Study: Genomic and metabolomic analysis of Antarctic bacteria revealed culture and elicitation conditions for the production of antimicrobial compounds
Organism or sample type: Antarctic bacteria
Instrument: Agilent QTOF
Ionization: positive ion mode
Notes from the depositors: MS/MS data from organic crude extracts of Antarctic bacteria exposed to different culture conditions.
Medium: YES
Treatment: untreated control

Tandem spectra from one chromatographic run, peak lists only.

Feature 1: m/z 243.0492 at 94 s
229.1012  641
216.1084  979
203.1136  781
200.0802  728
187.0826  1000
158.0601  481
152.1345  569
148.0721  554
136.0995  584
123.0808  686
112.0771  996
106.0672  887
81.0286  766
70.0620  482

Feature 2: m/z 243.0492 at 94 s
187.0262  407
175.0247  327
160.0759  224
144.0765  427
136.0981  281
135.0884  1000
123.0865  248
122.0653  198
114.0312  291
110.0862  236
105.0682  331
79.0507  249
66.0427  220
53.0347  343

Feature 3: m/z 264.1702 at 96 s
264.1726  1000
252.0743  231
246.1820  89
237.1915  87
204.1277  64
202.0469  70
193.1286  63
179.0881  156
164.0773  93
160.0360  88
144.9805  82
143.0385  57
119.0801  123
96.0803  78

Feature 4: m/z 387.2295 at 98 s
387.2324  1000
367.0987  65
355.1757  27
346.1717  25
326.0992  37
313.1835  10
277.1874  20
274.0359  8
263.1555  21
241.0908  38
235.1039  24
226.1148  18
217.0920  13

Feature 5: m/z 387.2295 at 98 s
372.1504  935
359.1667  509
275.1301  800
259.1000  700
224.1009  807
197.0723  728
195.0839  544
182.0630  630
179.1264  657
173.0755  586
168.1796  1000
157.0215  539
114.0920  508
71.0888  764

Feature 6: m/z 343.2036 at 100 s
343.2064  1000
330.7479  32
326.1715  39
325.1842  12
300.1651  36
297.1527  19
271.0961  27
214.1006  8
195.1470  31
179.1547  43
179.0896  13
162.0678  71
149.0314  16
135.0922  72

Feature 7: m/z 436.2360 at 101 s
436.2418  1000
419.2257  98
418.2232  78
319.1033  51
291.1725  99
289.1632  88
274.1576  89
274.1330  71
265.1181  48
235.0858  46
232.0945  145
191.1118  53
175.0260  69
174.1455  98

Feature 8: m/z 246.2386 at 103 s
246.2402  1000
221.2152  33
207.1441  19
204.0603  29
201.1284  20
189.0163  20
188.1424  36
184.2027  34
162.0850  27
153.8695  13
137.0587  30
123.0613  15
97.0277  38
93.0693  39

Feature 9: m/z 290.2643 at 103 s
276.1908  747
275.1913  811
273.1928  444
272.9995  505
245.1258  435
228.2256  1000
223.0963  319
205.1229  401
203.0490  397
182.1078  392
176.1105  472
152.0658  608
145.0993  431
126.0866  367

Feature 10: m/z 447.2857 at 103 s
447.2901  1000
431.1710  23
431.1427  62
430.2025  26
420.2565  35
416.1165  26
367.1211  34
321.2254  25
313.0895  25
312.1600  32
289.1184  99
278.1472  33
257.0807  45
172.1265  42

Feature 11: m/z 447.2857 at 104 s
447.2858  1000
433.0725  62
413.1481  56
391.2349  78
323.0857  76
312.0890  70
305.1526  84
279.1476  146
271.0940  86
267.0675  54
232.1650  76
219.0658  57
206.1653  78
180.1184  86

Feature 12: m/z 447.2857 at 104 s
447.2842  1000
375.0627  244
335.1686  325
306.1237  193
304.1239  197
276.1615  234
272.0517  192
271.7961  256
256.1158  224
235.1030  193
211.0837  403
136.9306  226
130.0305  170
71.0842  191

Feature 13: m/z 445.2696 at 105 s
445.2762  1000
431.1448  11
430.1200  12
429.8271  17
429.2148  11
428.2792  9
350.1386  9
301.1487  11
277.0880  18
256.1043  10
238.0402  6
167.1162  6
114.0854  6

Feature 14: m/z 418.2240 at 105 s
418.2298  1000
402.1781  272
348.1671  378
347.1469  237
282.1423  245
267.0876  265
255.1167  356
254.1484  298
251.1076  231
195.0939  267
194.1173  568
181.0045  427
148.0361  342
139.0962  278

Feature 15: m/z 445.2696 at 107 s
445.2761  1000
430.2893  47
413.1351  28
404.2307  27
376.1298  27
348.1176  41
319.1421  35
309.1770  24
307.1839  39
303.1746  26
208.1619  29
207.0284  35
195.1279  31
136.0594  27

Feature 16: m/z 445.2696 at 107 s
445.2754  1000
429.2226  27
400.2368  31
373.1987  26
365.2373  33
357.1569  25
328.1730  30
309.0733  25
223.0619  26
219.1729  30
180.1555  36
149.1076  45
144.1018  31
111.0411  36

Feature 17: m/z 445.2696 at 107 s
445.2752  1000
411.3420  114
403.2250  352
353.1360  135
332.1466  106
298.1911  119
219.1004  95
211.0783  92
194.1142  111
180.0984  102
179.1056  88
176.1355  101
74.0944  93
69.0320  115

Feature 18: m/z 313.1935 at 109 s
298.1667  315
284.0844  465
279.2279  277
272.1206  265
228.1311  283
225.0810  539
177.0503  421
148.1106  258
140.0664  1000
120.0448  664
62.9835  119

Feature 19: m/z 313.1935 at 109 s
313.1937  1000
298.2325  374
271.1501  364
255.1565  240
255.0605  280
230.9579  226
210.1275  179
202.9314  203
160.0584  232
149.0482  210
137.0383  307
121.0299  258
110.0927  295
70.0611  300

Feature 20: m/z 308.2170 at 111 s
308.2206  1000
292.1506  32
291.2142  32
290.2153  95
272.2522  40
265.2161  26
247.1389  23
187.1078  25
168.0986  50
152.0662  96
133.0859  22
126.0902  43
123.1163  25
83.0830  68

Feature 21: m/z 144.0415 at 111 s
115.0525  140
92.0308  109
91.0522  312
90.0432  124
89.0362  1000
79.0502  109
78.0013  92
77.0377  221
74.0143  117
65.0363  209
63.0203  247
58.0638  103
53.0373  157
52.0147  139

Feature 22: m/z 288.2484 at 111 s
288.2509  1000
274.1202  32
274.0757  45
272.1704  34
244.0339  34
229.1246  52
227.1705  43
218.8627  66
217.1164  24
212.1002  74
154.1233  24
153.0887  27
87.0424  76
60.0471  48

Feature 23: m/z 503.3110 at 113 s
503.3162  1000
486.3324  21
462.0431  14
457.1169  10
440.2463  8
392.1449  12
375.1889  8
368.1476  7
334.2140  15
324.0459  9
255.0967  10
237.0966  20
201.1150  11
140.0610  13

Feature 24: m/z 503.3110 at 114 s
503.3163  1000
476.1539  26
284.1273  18
271.1370  17
269.1840  14
269.1189  20
265.0956  16
223.1416  14
197.1281  14
180.1595  14
158.1008  15
151.0850  14
149.0227  23
107.0863  23

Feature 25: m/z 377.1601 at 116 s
377.1636  1000
364.1904  68
361.8755  18
361.1326  37
360.1569  46
346.8474  15
243.1512  31
226.9472  113
210.1125  35
107.9678  54
87.0404  27
73.0641  76
59.0497  49

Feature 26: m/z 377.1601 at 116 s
361.2826  152
359.1248  137
350.1364  381
349.1282  1000
336.1702  107
334.2112  352
305.0911  63
283.1614  74
256.1404  63
221.0370  72
219.1697  92
208.1224  73
107.9672  125
98.9174  91

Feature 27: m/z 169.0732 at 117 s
169.0728  154
167.0571  63
166.0495  55
142.0610  107
141.0555  148
140.0476  63
117.0628  51
116.0558  65
115.0544  1000
114.0419  50
113.0417  66
107.0642  43
89.0399  86
63.0206  54

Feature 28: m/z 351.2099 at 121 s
311.1676  208
276.1076  502
242.1221  154
225.0968  604
211.0919  577
157.0544  776
149.0691  194
139.0553  417
134.0618  447
130.0645  742
123.0786  326
114.0885  276
91.0531  441
85.1071  1000

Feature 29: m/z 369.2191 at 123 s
298.1035  1000
287.0783  536
282.1404  540
256.0422  304
252.1021  921
251.1147  489
243.1976  521
238.0666  549
234.0875  455
233.1164  510
221.1156  188
138.1345  249
109.0272  286
63.0122  425

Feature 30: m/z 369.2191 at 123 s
352.2041  467
327.1715  1000
326.2037  496
325.0914  515
324.3254  448
255.0307  352
254.1540  511
222.1809  788
207.0625  422
179.1523  513
133.1260  646
122.1062  763
109.0270  509
57.0717  729

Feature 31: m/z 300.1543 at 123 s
275.0735  138
259.0944  81
256.1610  137
232.1121  1000
216.0112  165
164.0486  112
163.1082  79
163.0878  126
149.0459  125
144.0436  184
135.0927  131
105.0681  120
92.0611  157
91.0548  936

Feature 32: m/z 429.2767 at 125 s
429.2789  1000
412.2453  140
388.2336  55
387.9575  66
387.2356  455
319.1164  73
172.0745  124
153.0973  124
149.1051  72
147.0801  86
139.0786  48
122.0929  127
109.0740  58
83.0393  84

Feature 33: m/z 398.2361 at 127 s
383.2113  877
296.0647  354
196.0780  1000
174.1240  820
169.0993  483
159.1336  704
149.0476  296

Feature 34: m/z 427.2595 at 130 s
386.2270  284
385.2204  1000
329.1909  97
317.0529  127
228.1012  114
218.0749  122
181.1365  199
174.1102  122
163.0795  75
152.1071  85
148.0453  95
138.1120  95
137.0543  113
71.0870  104

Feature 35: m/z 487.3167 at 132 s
487.3230  1000
479.3262  9
474.3273  6
445.2794  8
442.2359  7
435.1508  13
420.4989  5
409.3215  7
404.1820  8
392.2798  5
316.2142  5
99.0799  9

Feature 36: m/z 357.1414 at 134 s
341.2367  1000
211.0918  435
185.0601  768
132.0425  435

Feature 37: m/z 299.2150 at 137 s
299.2165  1000
283.2708  37
282.2792  445
282.2471  33
282.1541  10
258.8822  37
257.0384  21
240.1098  27
212.1092  41

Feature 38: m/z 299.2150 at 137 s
299.2166  401
284.2957  38
283.2821  130
283.0523  91
282.2788  1000
282.1604  56
271.1241  52
240.2385  75
180.0899  33
175.1070  34
102.0879  72
100.0748  130
88.0808  39
86.0592  31

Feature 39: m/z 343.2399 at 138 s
343.2392  1000
319.1263  13
309.2059  94
300.1302  129
292.2444  55
292.0423  47
275.1643  47
265.0956  96
213.1159  117
161.0237  109
158.0924  139
124.1164  256
110.0607  205

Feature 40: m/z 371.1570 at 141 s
371.1602  1000
355.1520  6
338.2080  9
313.2261  7
115.8791  10

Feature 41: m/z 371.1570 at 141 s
371.1614  1000
354.8977  7
345.2132  8
342.1875  20
339.2182  11
314.7331  17
313.2484  15
285.1787  8
275.1531  15
229.1406  15
214.1725  15

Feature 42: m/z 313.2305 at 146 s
313.3352  58
313.2353  1000
313.2009  20
313.1712  36
313.0936  127

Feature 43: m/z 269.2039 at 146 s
255.2899  176
243.1993  317
227.0564  79
215.1866  106
212.1992  241
200.1450  628
177.1277  1000
177.0856  443
165.0894  753

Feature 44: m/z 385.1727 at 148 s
385.1782  1000
328.1610  18
124.0702  16
97.0288  17

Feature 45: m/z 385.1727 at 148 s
385.1770  1000
331.2120  28
319.0734  25
316.1339  47
218.0834  72
185.0984  29
149.1033  37

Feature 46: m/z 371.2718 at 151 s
371.2769  136
312.3275  31
268.2911  183
266.0303  35
250.9615  250
177.1425  188
147.0622  94
102.0899  31
88.0779  483
73.0452  1000
70.0839  67
70.0670  535

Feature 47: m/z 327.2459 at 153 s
312.3448  1000
268.3162  760

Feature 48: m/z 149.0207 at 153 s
122.0510  224
121.0484  596
95.0643  115
94.0588  38
93.0520  994
66.0632  58
65.0558  1000
53.0541  141

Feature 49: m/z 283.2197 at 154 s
283.2235  1000
269.1164  74
239.0648  104
177.1138  101
97.1002  101
89.0607  195

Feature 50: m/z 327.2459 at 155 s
327.2481  1000
312.0665  41
311.3076  32
310.9603  9
310.3122  143
282.3113  39
273.0731  90
248.1799  9
217.0866  38
132.1000  44
109.0665  29
89.0599  33

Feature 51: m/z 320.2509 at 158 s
320.2551  1000
306.0460  53
278.2526  81
177.1396  22
151.0932  112
149.1294  80
128.1033  89
96.0891  95
91.0532  88
83.0821  75
71.0859  66

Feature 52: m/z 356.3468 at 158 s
356.3515  1000
341.0115  18
316.2845  18
310.8675  22
282.1279  26
230.1152  23
175.0803  42
97.1006  31
73.0434  19

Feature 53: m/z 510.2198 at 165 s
510.2235  1000
454.1636  189
436.1700  346
288.1524  206
263.0661  223
260.1682  167
242.1506  172
199.0706  161
186.0881  500
179.0823  925
178.0751  299
124.0353  225
91.0524  630
62.0147  228

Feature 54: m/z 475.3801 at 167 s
475.3862  245
433.3444  42
405.3445  46
358.1956  22
195.1156  104
195.0943  33
194.1153  1000
90.0671  27

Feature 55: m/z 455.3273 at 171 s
437.3205  472
383.3002  699
309.1770  436
295.6827  1000
215.0698  204

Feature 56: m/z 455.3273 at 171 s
455.3315  1000
410.5062  18
386.3231  116
383.3130  24
369.1620  43
345.2082  54
321.2954  17
316.1536  59
268.0932  42
250.2278  74
212.0883  39
83.0593  160
81.0196  44

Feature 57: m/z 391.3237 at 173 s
374.2957  322
277.1954  650
263.2343  156
262.1821  1000
250.1833  279
238.1685  743
223.1775  515
176.1164  187
150.0876  322
113.8913  193
101.0928  274
85.0970  183

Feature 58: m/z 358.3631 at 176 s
311.3444  1000
250.0527  326

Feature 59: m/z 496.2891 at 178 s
496.2930  1000
494.0234  31

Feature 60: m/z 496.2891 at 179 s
496.2901  1000
167.0671  561

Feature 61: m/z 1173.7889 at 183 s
1173.7930  1000
1170.5361  38
1122.6079  10
1070.5391  27
564.4070  37

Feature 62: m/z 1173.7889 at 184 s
1173.8062  1000
1167.9149  140
1128.5186  42
934.8688  154
903.0529  109
854.3738  70
611.2527  307
587.5591  179
581.3242  199
278.7494  65
274.1455  372
265.9596  151
233.1724  117

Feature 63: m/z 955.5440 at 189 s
910.5579  123
909.5493  125
899.4977  82
894.7008  87
890.5639  88
889.5765  92
888.5663  644
887.5696  1000
813.4331  66
800.6411  119
672.3260  173
624.9465  60
536.3499  61
308.2158  128

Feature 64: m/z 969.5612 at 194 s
969.5680  1000
964.8754  24
957.6392  22
924.7349  17
924.5636  28
923.5542  171
903.5867  69
902.5840  160
902.2837  29
901.5806  461
872.6479  34
687.5071  18
497.4976  24
217.1480  56

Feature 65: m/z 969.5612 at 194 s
969.5583  74
925.5635  86
924.5662  134
923.5625  160
904.5931  32
903.5848  178
902.5850  478
901.5801  1000
767.5717  24
767.4816  28
742.5735  26
647.3309  26
319.2158  43
117.0896  40

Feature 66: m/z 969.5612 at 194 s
969.5722  42
924.5830  45
923.5624  49
903.5862  274
902.5903  591
901.5814  1000
699.3461  45
667.3308  61
601.5304  52
310.3061  64
138.0944  55
133.0852  57
87.0409  42
57.0339  59

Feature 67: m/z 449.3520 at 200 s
449.8015  18
449.3532  1000

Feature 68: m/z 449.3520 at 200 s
435.3625  264
435.2713  1000
434.3962  314
337.2294  586
257.2396  584
229.9998  222
214.2595  798
179.1602  303
165.1408  738

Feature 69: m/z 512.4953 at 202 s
512.5026  1000
376.2579  23
284.2671  52
283.2603  113
259.1404  22
257.2711  22
256.2656  193
230.2430  33
228.2323  24
172.0751  26
150.0758  35
117.0854  23
107.9649  19
57.0683  45

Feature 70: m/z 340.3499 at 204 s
287.9004  640
109.0999  1000
83.0840  289
80.9485  424

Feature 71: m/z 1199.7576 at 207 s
1199.7526  1000
1193.6637  83
1089.0114  344
1066.8600  173
959.2031  160

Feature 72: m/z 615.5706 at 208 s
615.5773  1000
612.0473  8
527.1324  7
409.6655  9
355.3740  12
339.3388  6
336.3195  10
308.2628  6
265.9852  12
247.1628  16
115.0730  23

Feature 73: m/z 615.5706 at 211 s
615.5775  1000
565.1547  10
490.1496  11
447.3720  8
331.2030  8
282.2837  19
137.0924  10

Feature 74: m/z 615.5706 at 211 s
615.5788  1000
284.1302  12
243.1563  16
233.1486  14
205.1017  7
156.1384  14
138.1397  9
99.0811  9
59.0515  12

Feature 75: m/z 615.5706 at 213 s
615.5793  1000
504.4054  9
446.7264  7
377.2680  7
295.2551  6
87.0439  8

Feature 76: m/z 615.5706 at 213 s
615.5786  1000
612.8089  6
572.1958  37
535.5555  8
378.2663  12
376.2566  18
309.3217  7
284.2896  23
253.2458  23
112.0216  16
87.0416  35
71.0887  12
69.0721  10
57.0681  12

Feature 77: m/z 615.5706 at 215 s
615.5782  1000
613.7080  7
612.1563  6

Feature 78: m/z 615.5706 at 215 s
615.5797  1000
612.8416  8
563.1539  7
433.2966  6
355.3618  7
353.3520  6
333.1973  16
331.8795  6
331.1996  9
331.1805  9
273.2147  16
87.0399  7
80.9482  6
71.0835  15

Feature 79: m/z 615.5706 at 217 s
615.5784  1000
463.5320  6
429.7904  23
309.2784  14
307.2208  16
271.2335  6
99.0811  10
59.0499  12

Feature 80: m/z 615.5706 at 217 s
615.5786  1000
613.9828  10
613.3318  7
601.5237  14
562.5193  14
388.2907  9
376.2524  6
310.2832  43
309.2767  18
246.0931  7
207.1021  5
103.9486  6

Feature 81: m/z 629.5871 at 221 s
629.5961  1000
570.4571  12

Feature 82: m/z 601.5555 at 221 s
601.5643  1000
599.5763  9
399.1977  7
373.2303  17
124.8949  14
122.0948  30
74.0339  15
59.0577  14
57.0693  84

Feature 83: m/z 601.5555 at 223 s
601.5617  1000
598.5399  7
63.2234  22

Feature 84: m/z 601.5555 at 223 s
601.5615  1000
598.8425  7
571.3527  32
287.1727  14

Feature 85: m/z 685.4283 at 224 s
685.4369  1000

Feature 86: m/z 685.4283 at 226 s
685.4389  1000

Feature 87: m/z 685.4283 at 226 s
685.4387  1000

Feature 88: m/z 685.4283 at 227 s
685.6692  6
685.6380  5
685.4390  1000

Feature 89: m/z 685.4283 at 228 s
685.4371  1000
341.7226  9

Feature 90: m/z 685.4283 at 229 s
685.4373  1000
71.0858  9

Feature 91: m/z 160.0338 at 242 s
160.0365  438
117.0480  49
116.0475  1000
92.9412  50
61.0321  40
60.0803  37
56.9666  37

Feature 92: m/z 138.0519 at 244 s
138.0550  1000
112.8782  47
112.0916  37
109.9439  36
96.9194  38
96.0773  187
94.0630  39
92.0493  33
90.9797  32
83.9359  35
81.9379  421
78.0325  23
72.9356  73
66.0369  38
